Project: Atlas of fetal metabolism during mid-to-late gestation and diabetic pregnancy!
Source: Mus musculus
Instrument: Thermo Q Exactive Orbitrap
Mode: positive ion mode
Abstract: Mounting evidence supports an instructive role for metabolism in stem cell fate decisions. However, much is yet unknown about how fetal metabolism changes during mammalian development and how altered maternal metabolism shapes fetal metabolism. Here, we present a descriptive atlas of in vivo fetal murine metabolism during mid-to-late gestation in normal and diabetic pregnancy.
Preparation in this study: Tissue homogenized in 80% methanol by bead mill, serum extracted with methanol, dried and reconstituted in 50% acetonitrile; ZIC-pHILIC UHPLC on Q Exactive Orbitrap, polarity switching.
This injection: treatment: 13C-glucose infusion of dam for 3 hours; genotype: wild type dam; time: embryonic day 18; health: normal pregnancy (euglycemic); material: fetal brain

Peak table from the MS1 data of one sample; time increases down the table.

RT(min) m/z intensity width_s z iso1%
18.90 692.679 1.5e4 48 - -
18.90 753.647 1.3e4 20 - -
18.90 846.616 1.3e4 34 - -
18.90 711.656 1.3e4 48 - -
18.90 734.668 1.3e4 27 - -
18.90 302.808 1.2e4 20 - -
18.90 702.669 1.1e4 27 - -
18.90 340.803 1.1e4 20 - -
18.90 236.837 1.1e4 17 - -
18.90 708.703 1.1e4 27 - -
18.90 250.060 9.6e3 17 - -
18.90 602.714 9.3e3 31 - -
18.90 342.827 9.3e3 14 - -
18.90 698.634 9.2e3 51 - -
18.90 649.688 9.0e3 45 - -
18.90 764.634 8.7e3 35 - -
18.90 600.678 8.5e3 41 - -
18.90 591.723 8.0e3 48 - -
18.90 653.691 8.0e3 41 - -
18.90 250.094 7.9e3 61 - -
18.90 300.201 7.0e3 468 - -
18.90 151.086 6.9e3 79 - -
18.96 438.786 1.3e5 24 - -
18.96 180.871 1.1e5 24 - -
18.96 460.768 1.0e5 27 - -
18.96 622.724 9.9e4 34 - -
18.96 243.980 9.8e4 45 - -
18.96 234.839 9.6e4 24 - -
18.96 476.742 8.9e4 51 - -
18.96 316.784 8.8e4 24 - -
18.96 638.698 7.9e4 55 - -
18.96 79.990 7.3e4 27 - -
18.96 538.742 6.9e4 27 - -
18.96 522.768 6.6e4 27 - -
18.96 398.768 6.5e4 27 - -
18.96 660.680 5.4e4 55 1 24
18.96 440.784 5.1e4 24 - -
18.96 354.778 4.9e4 27 - -
18.96 478.740 4.7e4 27 - -
18.96 414.742 4.5e4 31 - -
